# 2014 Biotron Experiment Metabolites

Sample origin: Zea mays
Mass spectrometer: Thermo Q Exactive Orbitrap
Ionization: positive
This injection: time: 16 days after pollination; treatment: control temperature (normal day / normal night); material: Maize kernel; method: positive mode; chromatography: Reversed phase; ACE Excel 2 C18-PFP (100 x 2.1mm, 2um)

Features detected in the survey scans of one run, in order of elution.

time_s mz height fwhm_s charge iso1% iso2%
5 152.995 3.9e6 1 - - -
5 196.017 3.7e6 1 - - -
5 139.964 3.7e6 1 - - -
5 100.510 3.6e6 1 - - -
5 139.988 3.2e6 1 - - -
5 117.028 2.6e6 1 - - -
5 285.893 2.6e6 1 - - -
5 97.969 2.6e6 1 - - -
5 259.893 2.5e6 1 - - -
5 119.523 2.3e6 1 - - -
5 305.899 2.3e6 1 - - -
5 286.892 2.3e6 1 - - -
5 359.819 2.2e6 1 - - -
5 148.474 2.0e6 1 - - -
5 302.917 1.8e6 1 - - -
5 140.996 1.8e6 1 - - -
5 228.008 1.7e6 1 - - -
5 137.988 1.6e6 2 - - -
5 168.988 1.5e6 1 - - -
5 246.861 1.3e6 1 - - -
5 298.926 1.3e6 1 - - -
5 163.991 1.2e6 1 - - -
5 201.992 1.1e6 1 - - -
5 133.530 9.6e5 1 - - -
5 222.016 9.3e5 1 - - -
5 100.012 8.9e5 1 - - -
5 199.001 8.9e5 2 - - -
5 133.033 8.8e5 1 - - -
5 96.961 7.4e5 1 - - -
5 102.034 3.7e7 2 - - -
5 113.964 2.1e7 1 - - -
5 159.969 7.6e6 1 - - -
5 140.962 2.0e6 1 - - -
5 107.518 1.7e6 1 - - -
5 131.974 1.6e6 1 - - -
5 153.993 1.3e6 1 - - -
5 94.046 1.0e6 2 - - -
5 112.967 9.0e5 1 - - -
5 147.970 7.8e5 1 - - -
5 158.986 7.4e5 1 - - -
5 199.988 2.7e6 2 - - -
5 171.993 2.6e6 2 1 2 -
5 195.994 1.4e6 2 - - -
5 234.956 1.3e6 1 - - -
5 127.039 1.1e6 38 - - -
5 282.910 7.4e5 1 - - -
5 158.961 3.5e6 7 - - -
6 162.998 1.5e6 5 - - -
9 90.526 7.3e6 34 - - -
9 115.076 1.7e6 18 1 7 -
9 74.061 1.6e6 21 1 4 -
9 101.060 1.2e6 19 - - -
12 99.532 3.7e6 33 - - -
13 104.107 1.1e6 36 1 7 -
14 129.091 6.9e5 24 - - -
16 140.069 2.3e6 30 - - -
25 150.014 7.1e5 30 - - -
30 88.024 3.2e6 27 - - -
31 118.087 1.8e6 33 1 6 -
36 143.997 3.3e6 34 - - -
36 159.969 3.0e6 32 - - -
36 139.982 2.0e6 32 - - -
36 116.967 1.7e6 20 - - -
36 136.953 1.7e6 25 - - -
36 118.943 1.3e6 25 - - -
36 135.946 8.1e5 24 - - -
37 79.019 3.4e6 30 - - -
38 162.007 7.0e5 31 - - -
38 146.165 7.7e7 5 1 7 -
38 129.139 2.8e6 5 1 8 -
38 112.113 1.0e6 5 1 8 -
38 147.163 7.9e5 4 - - -
39 82.538 5.3e6 4 - - -
39 308.219 1.7e6 4 1 15 -
39 148.028 7.8e6 4 1 4 8
39 164.041 3.4e6 4 1 12 14
39 187.057 2.1e6 4 1 14 17
39 192.985 1.6e6 4 - - -
39 142.035 1.0e6 4 - - -
39 288.956 9.4e5 3 - - -
39 151.950 8.3e5 4 - - -
39 82.014 7.7e5 4 - - -
39 182.962 7.3e5 3 - - -
40 128.019 2.2e8 4 1 12 14
40 105.004 1.7e8 4 1 13 16
40 110.009 5.5e7 4 1 11 13
40 146.030 5.4e7 4 - - -
40 86.993 4.9e7 4 1 1 14
40 132.998 4.6e7 4 1 11 14
40 151.036 4.2e7 4 - - -
40 123.014 3.6e7 4 1 13 15
40 218.983 3.0e7 3 - - -
40 151.009 2.3e7 4 - - -
40 89.108 1.7e7 4 1 4 -
40 156.015 1.3e7 4 1 11 15
40 242.000 1.2e7 3 1 26 30
40 169.046 1.1e7 4 1 11 12
40 219.985 8.2e6 3 - - -
40 220.980 7.5e6 3 1 16 7
40 72.082 7.2e6 4 1 5 -
40 174.025 6.9e6 4 1 12 13
40 147.031 6.7e6 4 1 11 5
40 153.033 6.1e6 4 1 6 26
40 87.994 6.0e6 4 1 7 -
40 114.988 5.6e6 4 1 13 15
40 132.015 4.8e6 4 - - -
40 200.973 4.8e6 3 1 24 25
40 152.036 4.7e6 4 1 9 8
40 153.006 3.4e6 4 - - -
40 102.971 3.3e6 21 - - -
40 152.009 2.9e6 4 1 12 9
40 260.010 2.8e6 3 1 25 32
40 100.025 2.5e6 4 - - -
40 120.981 2.0e6 19 - - -
40 223.989 2.0e6 3 1 24 24
40 286.959 1.9e6 3 - - -
40 114.004 1.6e6 4 1 11 19
40 149.953 1.5e6 4 - - -
40 84.961 1.4e6 23 - - -
40 118.036 1.3e6 4 1 6 17
40 167.964 1.1e6 4 - - -
40 144.948 9.6e5 4 - - -
40 70.013 7.5e5 35 - - -
40 234.961 7.4e5 4 1 9 -
40 265.016 7.4e5 3 - - -
40 119.020 7.3e5 4 - - -
40 287.960 7.3e5 3 - - -
41 125.986 3.8e6 37 - - -
41 251.160 2.4e6 3 1 11 -
41 148.976 1.5e6 25 - - -
41 216.950 1.1e6 4 1 12 -
41 130.966 7.6e5 21 - - -
41 120.085 2.6e7 3 1 5 4
41 147.113 2.3e7 3 1 7 -
41 130.086 3.7e6 4 1 7 -
41 215.088 7.4e5 2 - - -
42 320.867 5.1e6 3 1 17 36
42 236.905 3.5e6 3 1 15 27
42 404.829 1.4e6 3 1 16 50
42 488.791 1.2e6 2 - - -
43 122.925 1.0e8 3 1 1 15
43 290.848 3.9e7 3 1 4 29
43 206.886 3.2e7 3 1 2 20
43 458.771 5.8e6 3 - - -
43 542.733 5.3e6 3 - - -
43 274.873 4.5e6 3 1 4 20
43 374.809 3.4e6 3 - - -
43 544.729 2.6e6 3 - - -
43 223.025 2.6e6 3 - - -
43 460.767 2.5e6 3 - - -
43 185.069 2.0e6 5 1 6 6
43 190.912 2.0e6 3 - - -
43 442.796 1.5e6 3 - - -
43 526.760 1.3e6 3 - - -
43 294.843 1.2e6 3 - - -
43 358.834 1.2e6 3 - - -
43 376.806 1.1e6 3 - - -
43 626.696 9.8e5 3 - - -
43 390.947 8.6e5 3 - - -
43 306.985 7.5e5 3 - - -
44 140.011 3.7e6 4 1 5 9
44 282.138 1.8e6 4 1 14 -
44 202.030 1.6e6 4 - - -
44 212.852 9.4e6 3 - - -
44 181.962 5.5e6 2 - - -
44 296.813 2.4e6 3 - - -
44 214.850 1.9e6 3 - - -
44 151.952 1.4e6 3 - - -
44 231.988 9.3e5 3 - - -
44 374.906 8.8e5 3 - - -
44 265.923 7.9e5 3 - - -
44 196.878 7.8e5 4 - - -
45 174.896 1.3e7 3 - - -
45 208.972 5.3e6 3 - - -
45 194.033 3.4e6 3 - - -
45 336.949 3.0e6 5 1 7 15
45 213.075 2.9e6 3 - - -
45 176.894 1.9e6 3 - - -
45 310.830 1.6e6 3 - - -
45 112.896 1.3e6 3 - - -
45 183.960 7.6e5 2 - - -
46 133.061 3.0e7 4 1 4 1
46 106.051 1.9e7 3 1 4 -
46 171.017 1.8e7 3 1 5 6
46 156.077 1.2e7 5 1 7 -
46 172.001 2.7e6 3 - - -
46 76.040 2.6e6 3 - - -
46 209.957 1.8e6 3 - - -
46 165.967 1.6e6 3 - - -
46 320.146 1.2e6 8 1 11 -
46 155.043 1.1e6 4 - - -
46 158.923 9.1e5 4 - - -
46 87.056 7.1e5 3 - - -
47 175.119 6.9e7 4 1 6 -
47 164.074 5.7e7 6 1 15 5
47 134.045 4.6e7 3 1 4 1
47 189.160 8.9e6 3 1 9 -
47 298.992 6.9e6 5 1 7 7
47 116.035 5.0e6 4 1 4 -
47 88.040 2.8e6 4 - - -
